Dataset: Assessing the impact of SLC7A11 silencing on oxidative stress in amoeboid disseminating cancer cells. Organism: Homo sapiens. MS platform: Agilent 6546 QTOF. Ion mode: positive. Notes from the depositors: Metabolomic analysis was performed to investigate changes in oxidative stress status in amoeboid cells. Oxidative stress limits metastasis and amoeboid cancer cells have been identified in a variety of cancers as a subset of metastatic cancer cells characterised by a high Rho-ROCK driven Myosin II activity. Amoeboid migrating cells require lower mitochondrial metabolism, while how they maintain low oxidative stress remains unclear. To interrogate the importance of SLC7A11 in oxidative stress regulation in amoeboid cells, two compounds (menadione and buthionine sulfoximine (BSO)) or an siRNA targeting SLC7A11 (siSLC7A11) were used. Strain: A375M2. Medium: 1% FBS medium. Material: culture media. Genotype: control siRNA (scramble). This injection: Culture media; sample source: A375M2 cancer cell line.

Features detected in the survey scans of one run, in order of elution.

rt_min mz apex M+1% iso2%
10.61 827.426 5.9e3 - -
10.63 1019.783 4.4e4 103 -
10.63 816.629 3.8e4 - -
10.63 1025.529 3.0e4 70 -
10.63 1020.533 2.9e4 - -
10.63 1025.278 2.8e4 82 -
10.63 816.830 2.5e4 - -
10.63 1025.777 2.4e4 - -
10.63 815.827 2.4e4 - -
10.63 1019.533 2.1e4 - -
10.63 353.112 1.8e4 - -
10.63 820.825 1.8e4 - -
10.63 820.625 1.7e4 - -
10.63 1031.017 1.6e4 63 -
10.63 1030.777 1.5e4 78 -
10.63 820.425 1.5e4 - -
10.63 1036.519 1.2e4 - -
10.63 799.023 1.2e4 - -
10.63 1025.028 1.1e4 - -
10.63 824.021 1.1e4 40 -
10.63 322.113 9.8e3 - -
10.63 998.275 9.3e3 - -
10.63 798.623 9.3e3 - -
10.63 1003.772 8.9e3 - -
10.63 776.405 8.2e3 - -
10.63 799.221 8.1e3 - -
10.63 1029.768 8.0e3 - -
10.63 384.150 7.8e3 - -
10.63 1035.021 7.7e3 65 -
10.63 824.210 7.6e3 - -
10.63 776.205 7.5e3 - -
10.63 776.002 7.4e3 - -
10.63 821.226 7.3e3 - -
10.63 167.054 7.3e3 - -
10.63 970.255 7.3e3 - -
10.63 970.005 7.2e3 - -
10.63 239.085 6.7e3 - -
10.64 315.157 1.7e4 - -
10.64 798.819 1.4e4 - -
10.64 438.201 1.4e4 - -
10.64 406.213 1.3e4 - -
10.64 196.056 1.2e4 - -
10.64 823.817 1.1e4 - -
10.64 269.127 1.0e4 - -
10.64 789.438 1.0e4 - -
10.64 250.112 9.7e3 - -
10.64 1029.516 9.6e3 70 -
10.64 273.147 9.4e3 - -
10.64 701.487 8.8e3 - -
10.64 816.846 7.8e3 - -
10.64 823.624 7.2e3 - -
10.64 998.023 6.7e3 90 -
10.64 1064.021 6.3e3 - -
10.64 132.100 6.0e3 - -
10.66 158.025 3.2e4 - -
10.66 586.028 2.5e4 27 -
10.66 184.041 2.3e4 - -
10.66 260.183 2.2e4 - -
10.66 202.051 2.1e4 - -
10.66 201.067 2.1e4 - -
10.66 336.150 1.8e4 - -
10.66 366.076 1.5e4 - -
10.66 408.116 1.4e4 - -
10.66 197.987 1.3e4 - -
10.66 293.144 1.2e4 - -
10.66 608.007 1.2e4 - -
10.66 213.084 1.1e4 - -
10.66 314.168 1.0e4 - -
10.66 351.117 7.7e3 - -
10.66 353.154 7.2e3 - -
10.66 623.974 6.2e3 - -
10.66 411.069 6.2e3 - -
10.66 592.044 6.0e3 - -
10.68 386.134 2.1e4 - -
10.68 212.035 1.9e4 - -
10.68 841.236 1.7e4 - -
10.68 128.069 1.1e4 - -
10.68 841.632 1.0e4 - -
10.68 181.095 8.5e3 - -
10.68 1056.538 8.2e3 99 -
10.68 761.989 7.8e3 - -
10.68 1050.804 5.9e3 - -
10.69 1051.296 1.9e4 65 -
10.69 1051.045 1.6e4 115 -
10.69 481.171 1.4e4 - -
10.69 841.437 1.3e4 - -
10.69 841.036 1.2e4 72 -
10.69 557.247 1.1e4 - -
10.69 835.366 9.0e3 - -
10.69 341.098 8.3e3 - -
10.69 1056.790 8.2e3 84 -
10.69 645.186 7.3e3 - -
10.69 840.836 6.9e3 - -
10.69 1062.291 6.8e3 - -
10.69 1050.792 6.6e3 - -
10.69 325.578 6.0e3 - -
10.71 229.152 4.5e4 15 -
10.71 551.234 3.5e4 27 -
10.71 295.094 3.5e4 14 -
10.71 183.148 3.1e4 - -
10.71 666.206 1.1e4 46 -
10.71 647.018 1.0e4 - -
10.71 493.036 1.0e4 - -
10.71 573.215 9.9e3 - -
10.71 325.121 9.6e3 - -
10.71 455.078 9.3e3 - -
10.71 138.090 8.9e3 - -
10.71 342.121 7.8e3 - -
10.71 165.062 7.1e3 - -
10.71 775.058 6.1e3 - -
10.71 1062.280 6.0e3 81 -
10.71 317.086 6.0e3 - -
10.73 377.041 4.5e4 21 8
10.73 261.019 4.1e4 16 -
10.73 112.111 3.9e4 11 -
10.73 143.080 3.6e4 - -
10.73 274.095 3.6e4 18 -
10.73 141.101 3.3e4 - -
10.73 198.951 3.0e4 - -
10.73 399.023 2.3e4 - -
10.73 649.146 1.8e4 52 -
10.73 158.116 1.8e4 - -
10.73 825.108 1.6e4 37 -
10.73 113.004 1.6e4 - -
10.73 633.174 1.5e4 40 -
10.73 141.066 1.4e4 - -
10.73 655.163 1.4e4 44 -
10.73 114.054 1.3e4 - -
10.73 535.258 1.3e4 - -
10.73 764.118 1.2e4 49 -
10.73 110.974 1.1e4 - -
10.73 842.832 9.7e3 - -
10.73 905.285 9.5e3 - -
10.73 211.385 9.0e3 - -
10.73 245.093 8.7e3 - -
10.73 553.001 8.0e3 - -
10.73 807.373 7.9e3 - -
10.73 374.535 7.9e3 - -
10.73 727.192 7.8e3 - -
10.73 1058.284 7.8e3 87 -
10.73 940.078 7.4e3 - -
10.73 509.001 7.4e3 - -
10.73 100.038 7.1e3 - -
10.73 502.103 7.1e3 - -
10.73 251.100 7.0e3 - -
10.73 211.401 7.0e3 - -
10.73 271.073 6.9e3 - -
10.73 255.078 6.6e3 - -
10.73 726.170 6.5e3 - -
10.73 211.419 6.1e3 - -
10.73 268.043 6.0e3 - -
10.74 1052.542 1.8e4 104 -
10.74 296.157 1.7e4 22 -
10.74 842.636 1.3e4 - -
10.74 197.058 9.7e3 - -
10.74 374.166 9.7e3 - -
10.74 181.063 9.5e3 - -
10.74 753.074 9.2e3 61 -
10.74 101.070 8.9e3 - -
10.74 748.144 6.8e3 - -
10.74 244.085 6.7e3 - -
10.74 258.097 6.2e3 - -
10.74 747.060 6.2e3 - -
10.74 265.113 6.1e3 - -
10.76 383.167 1.9e4 20 -
10.76 842.437 1.3e4 - -
10.76 842.236 1.3e4 - -
10.76 206.050 1.0e4 - -
10.76 842.841 8.3e3 - -
10.76 366.045 7.6e3 64 -
10.76 843.032 7.5e3 - -
10.76 226.075 6.6e3 - -
10.78 197.007 4.6e4 24 -
10.78 393.007 2.9e4 26 -
10.78 568.968 1.8e4 30 -
10.78 374.033 1.5e4 - -
10.78 417.034 7.2e3 - -
10.78 400.026 7.0e3 - -
10.78 590.949 6.4e3 - -
10.78 189.018 6.1e3 - -
10.79 396.149 3.1e4 26 -
10.79 410.069 2.6e4 - -
10.79 348.235 2.4e4 - -
10.79 867.444 2.0e4 - -
10.79 1084.053 1.7e4 71 -
10.79 1084.307 1.5e4 - -
10.79 867.643 1.4e4 - -
10.79 867.845 1.3e4 - -
10.79 149.986 1.2e4 - -
10.79 100.020 1.1e4 - -
10.79 265.102 1.1e4 - -
10.79 868.046 1.0e4 - -
10.79 434.033 9.8e3 - -
10.79 1084.807 8.2e3 - -
10.79 1089.550 7.5e3 - -
10.79 423.034 6.9e3 - -
10.79 867.041 6.0e3 - -
10.81 341.117 4.2e4 - -
10.81 260.183 3.8e4 - -
10.81 363.099 3.6e4 16 -
10.81 509.148 1.9e4 - -
10.81 765.212 1.6e4 - -
10.81 789.239 8.6e3 - -
10.81 199.051 8.5e3 - -
10.83 537.146 2.3e4 34 -
10.83 497.154 8.9e3 - -
10.84 1657.368 6.2e3 - -
10.88 456.175 1.2e4 - -
10.88 803.455 6.8e3 - -
10.91 183.147 1.4e4 - -
10.91 701.485 1.4e4 - -
10.91 296.157 1.0e4 - -
10.91 183.110 7.8e3 - -
10.93 115.085 4.4e4 - -
10.93 301.110 2.3e4 - -
10.93 112.111 1.9e4 - -
10.93 169.131 1.3e4 - -
10.93 471.055 6.4e3 - -
10.94 532.119 1.3e4 - -
10.94 125.069 1.2e4 - -
10.96 230.045 4.3e4 15 -
10.98 158.025 9.2e3 - -
10.98 201.067 7.2e3 - -
10.99 537.145 2.0e4 - -
10.99 348.112 1.2e4 - -
10.99 497.154 8.6e3 - -
11.03 304.208 1.1e4 - -
11.03 274.093 1.1e4 - -
11.04 708.211 1.8e4 34 -
11.04 261.018 1.2e4 - -
11.06 408.115 1.2e4 - -
11.06 377.040 1.2e4 - -
11.08 273.087 2.1e4 - -
11.08 393.006 1.4e4 - -
11.08 386.133 9.8e3 - -
11.08 456.174 9.6e3 - -
11.08 181.095 8.6e3 - -
11.08 102.924 8.5e3 - -
11.08 390.877 7.2e3 - -
11.09 336.188 3.1e4 - -
11.09 440.143 1.8e4 - -
11.09 197.006 1.6e4 27 -
11.09 841.040 8.0e3 - -
11.09 568.967 7.0e3 - -
11.09 841.431 6.9e3 - -
11.09 431.141 6.4e3 - -
11.09 257.093 6.3e3 - -
11.09 462.124 6.2e3 - -
11.09 478.156 6.2e3 - -
11.11 290.070 1.7e4 - -
11.11 841.238 1.0e4 - -
11.11 841.443 9.7e3 - -
11.11 1051.037 9.0e3 119 -
11.11 212.035 8.3e3 - -
11.11 399.022 8.0e3 - -
11.11 176.969 7.5e3 - -
11.13 196.905 3.0e4 - -
11.13 273.163 2.3e4 - -
11.13 337.079 2.1e4 - -
11.13 158.958 1.4e4 - -
11.13 841.030 7.5e3 - -
11.13 236.897 7.0e3 - -
11.14 118.919 2.1e4 - -
11.14 889.233 1.1e4 43 -
11.14 116.940 8.3e3 - -
11.14 555.140 6.9e3 - -
11.14 375.026 6.4e3 - -
11.16 214.915 3.5e4 - -
11.16 311.142 1.2e4 - -
11.18 318.138 2.6e4 - -
11.18 549.107 1.8e4 - -
11.18 1082.555 6.0e3 - -
11.19 304.208 1.1e4 - -
11.21 901.722 9.0e3 - -
11.21 966.135 8.4e3 - -
11.21 966.063 7.6e3 - -
11.21 965.915 7.2e3 - -
11.21 120.079 7.1e3 - -
11.21 969.271 6.2e3 - -
11.21 904.720 6.0e3 - -
11.23 374.110 2.2e4 - -
11.23 606.251 1.1e4 - -
11.23 628.233 8.5e3 - -
11.23 353.043 8.2e3 - -
11.23 901.657 7.2e3 - -
11.23 682.226 6.4e3 - -
11.23 214.014 6.0e3 - -
11.24 199.081 2.5e4 - -
11.24 112.020 2.5e4 - -
11.24 292.096 2.4e4 - -
11.24 104.051 2.1e4 - -
11.24 567.020 2.1e4 22 -
11.24 162.089 1.8e4 - -
11.24 139.084 1.6e4 - -
11.24 291.113 1.5e4 - -
11.24 192.045 1.5e4 - -
11.24 103.053 1.4e4 - -
11.24 178.083 1.4e4 - -
11.24 218.045 1.3e4 - -
11.24 397.075 1.2e4 - -
11.24 234.109 1.2e4 - -
11.24 137.040 1.1e4 - -
11.24 142.030 1.1e4 - -
11.24 216.060 1.0e4 - -
11.24 113.106 9.8e3 - -
11.24 157.095 9.6e3 - -
11.24 749.178 8.4e3 - -
11.24 1040.451 8.2e3 - -
11.24 269.093 7.9e3 - -
11.24 523.030 7.3e3 - -
11.24 317.091 6.1e3 - -
11.24 901.853 6.0e3 - -
11.24 901.793 6.0e3 - -
11.26 705.216 4.2e4 44 17
11.26 231.146 3.5e4 - -
11.26 661.225 2.9e4 40 -
11.26 220.040 2.8e4 - -
11.26 257.086 2.7e4 18 -
11.26 235.072 2.3e4 - -
11.26 159.089 2.3e4 - -
11.26 111.090 2.2e4 - -
11.26 203.078 2.2e4 - -
11.26 194.061 2.1e4 - -
11.26 194.078 2.1e4 - -
11.26 202.029 2.1e4 - -
11.26 391.066 1.9e4 - -
11.26 743.163 1.9e4 42 -
11.26 307.107 1.8e4 - -
11.26 176.068 1.5e4 - -
11.26 145.076 1.4e4 - -
11.26 239.076 1.3e4 - -
11.26 1095.264 1.3e4 54 -
11.26 919.125 1.2e4 - -
11.26 229.130 1.2e4 - -
11.26 176.092 1.2e4 - -
11.26 273.051 1.2e4 - -
11.26 230.138 1.2e4 - -
11.26 699.175 1.1e4 - -
11.26 147.024 9.7e3 - -
11.26 329.059 9.5e3 - -
11.26 257.124 8.8e3 - -
11.26 158.056 7.9e3 - -
11.26 185.068 7.7e3 - -
11.26 1057.292 6.2e3 - -
11.28 235.105 2.8e4 22 -
11.28 213.097 1.3e4 - -
11.28 143.062 1.1e4 - -
11.28 289.097 8.3e3 - -
11.28 301.114 7.9e3 - -
11.28 117.064 7.6e3 - -
11.28 1013.300 5.9e3 - -
11.29 352.123 3.9e4 - -
11.29 146.060 3.3e4 - -
11.29 978.344 1.7e4 - -
11.29 978.208 1.7e4 - -
11.29 978.280 1.7e4 - -
11.29 978.428 1.7e4 - -
11.29 130.064 1.6e4 - -
11.29 913.061 1.5e4 - -
11.29 978.493 1.5e4 - -
11.29 1053.371 1.4e4 - -
11.29 912.992 1.1e4 - -
11.29 1053.606 1.1e4 - -
11.29 117.056 9.5e3 - -
11.29 1141.068 9.1e3 - -
11.29 1244.989 7.3e3 - -
11.31 132.079 3.3e4 - -
11.31 118.063 1.9e4 - -
11.31 158.081 1.8e4 - -
11.31 144.079 1.7e4 - -
11.31 913.128 1.3e4 - -
11.31 1053.456 1.1e4 - -
11.31 143.071 1.1e4 - -
11.31 115.052 1.1e4 - -
11.31 1053.527 9.9e3 - -
11.31 856.059 9.9e3 - -
11.31 978.064 9.5e3 108 -
11.31 912.927 8.4e3 - -
11.31 1244.619 7.4e3 - -
11.31 1244.800 7.4e3 - -
11.53 126.053 1.2e4 - -
11.53 144.079 1.1e4 - -
11.53 129.068 5.9e3 - -
11.54 330.141 2.6e4 - -
11.54 352.122 2.0e4 - -
11.54 103.053 1.9e4 - -
11.54 158.082 1.7e4 - -
11.54 130.063 1.7e4 - -
11.54 132.079 1.6e4 - -
11.54 146.058 1.6e4 - -
11.54 117.055 1.2e4 - -
11.54 146.094 1.1e4 - -
11.54 104.048 1.1e4 - -
11.54 107.047 8.5e3 - -
11.68 785.044 1.0e4 - -
11.68 745.794 9.8e3 - -
11.68 785.096 7.8e3 - -
11.68 932.046 6.9e3 - -
11.68 877.167 6.3e3 - -
11.69 243.084 1.7e4 - -
